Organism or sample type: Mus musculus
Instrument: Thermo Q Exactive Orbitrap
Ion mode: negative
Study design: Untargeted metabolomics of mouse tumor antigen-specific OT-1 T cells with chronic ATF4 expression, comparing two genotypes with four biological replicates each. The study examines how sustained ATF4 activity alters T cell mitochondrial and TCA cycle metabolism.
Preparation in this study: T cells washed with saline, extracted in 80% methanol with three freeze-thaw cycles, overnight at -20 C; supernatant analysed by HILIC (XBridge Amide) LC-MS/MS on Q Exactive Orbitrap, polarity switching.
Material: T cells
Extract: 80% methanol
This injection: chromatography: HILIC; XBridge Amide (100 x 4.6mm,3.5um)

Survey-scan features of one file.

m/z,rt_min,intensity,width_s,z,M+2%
116.067,3.92,6.2e4,32,-,-
119.039,3.92,3.1e4,29,-,-
201.026,3.95,3.0e5,34,1,-
199.098,3.95,8.6e4,49,-,-
149.024,3.95,6.2e4,37,-,-
170.082,3.95,4.6e4,34,-,-
447.130,3.95,2.8e4,12,-,-
257.103,3.95,2.5e4,17,-,-
121.065,3.98,7.1e4,8,-,-
711.629,3.98,5.8e4,25,-,-
130.104,3.98,4.5e4,39,-,-
89.034,3.98,3.8e4,44,-,-
526.165,3.98,2.9e4,15,-,-
116.203,4.01,4.4e4,75,-,-
121.044,4.01,3.7e4,27,-,-
279.233,4.01,2.4e4,94,-,-
130.083,4.04,1.9e5,37,-,-
121.169,4.04,1.2e5,13,-,-
130.243,4.04,1.2e5,22,-,-
89.113,4.04,1.1e5,20,-,-
150.040,4.04,4.2e4,194,-,-
163.015,4.04,2.1e4,24,-,-
120.891,4.06,6.7e4,34,-,-
708.655,4.06,3.0e4,20,-,-
145.041,4.06,2.9e4,158,-,-
116.038,4.06,1.9e4,22,-,-
217.119,4.06,1.8e4,17,-,-
115.004,4.09,3.3e5,8,-,-
219.006,4.09,1.4e5,51,-,-
89.044,4.09,3.6e4,25,-,-
119.039,4.09,3.5e4,48,-,-
751.553,4.09,3.4e4,46,-,-
199.061,4.09,3.2e4,94,-,-
136.991,4.09,3.0e4,55,-,-
746.515,4.09,2.9e4,13,-,-
124.004,4.09,2.7e4,60,-,-
118.076,4.09,2.0e4,19,-,-
77.040,4.12,2.4e5,39,-,-
203.033,4.12,1.1e5,53,-,-
356.104,4.12,6.9e4,37,-,-
204.124,4.12,5.3e4,42,-,-
119.031,4.12,3.9e4,76,-,-
115.059,4.12,3.7e4,168,-,-
267.119,4.12,3.4e4,24,-,-
868.613,4.12,2.6e4,10,-,-
208.073,4.12,2.1e4,20,-,-
121.025,4.15,1.7e5,34,-,-
120.889,4.15,8.2e4,25,-,-
121.035,4.15,7.4e4,32,-,-
110.036,4.15,3.1e4,151,-,-
130.097,4.15,3.0e4,55,-,-
121.015,4.18,4.9e4,12,-,-
130.071,4.18,4.6e4,12,-,-
89.015,4.18,4.5e4,31,-,-
359.078,4.18,2.8e4,32,-,-
168.067,4.18,2.3e4,13,-,-
121.065,4.20,6.6e4,39,-,-
121.045,4.20,4.2e4,13,-,-
89.033,4.20,3.9e4,38,-,-
130.105,4.20,3.6e4,20,-,-
82.954,4.20,3.3e4,13,-,-
121.020,4.20,3.1e4,49,-,-
764.527,4.20,3.0e4,14,-,-
863.570,4.20,2.5e4,24,-,-
743.545,4.20,2.5e4,20,-,-
257.176,4.20,2.4e4,12,-,-
311.296,4.20,2.2e4,13,-,-
130.083,4.23,1.8e5,34,-,-
121.026,4.23,1.7e5,31,-,-
121.014,4.23,5.4e4,32,-,-
121.039,4.23,4.6e4,150,-,-
740.526,4.23,2.2e4,17,-,-
169.992,4.23,2.2e4,14,-,-
130.082,4.26,1.8e5,43,-,-
89.022,4.26,1.5e5,27,-,-
214.145,4.26,9.4e4,41,-,-
89.002,4.26,7.6e4,24,-,-
120.993,4.26,7.3e4,24,-,-
709.613,4.26,4.0e4,37,-,-
142.026,4.26,3.7e4,45,-,-
179.071,4.26,2.5e4,79,-,-
701.535,4.26,2.4e4,32,-,-
161.082,4.26,2.3e4,25,-,-
180.067,4.26,1.9e4,29,-,-
162.940,4.29,3.1e5,35,-,-
255.062,4.29,2.7e4,10,-,-
152.047,4.29,2.6e4,19,-,-
241.119,4.29,1.7e4,38,-,-
199.805,4.32,3.6e5,15,-,-
130.051,4.32,2.8e5,14,-,-
201.802,4.32,7.4e4,8,-,-
61.020,4.32,2.6e4,12,-,-
221.981,4.32,2.5e4,17,-,-
94.972,4.32,2.3e4,41,-,-
148.970,4.32,2.2e4,17,-,-
157.087,4.35,2.1e5,73,1,-
101.061,4.35,1.3e5,70,-,-
143.991,4.35,1.0e5,34,-,-
116.068,4.35,6.0e4,57,-,-
164.938,4.35,2.3e4,15,-,-
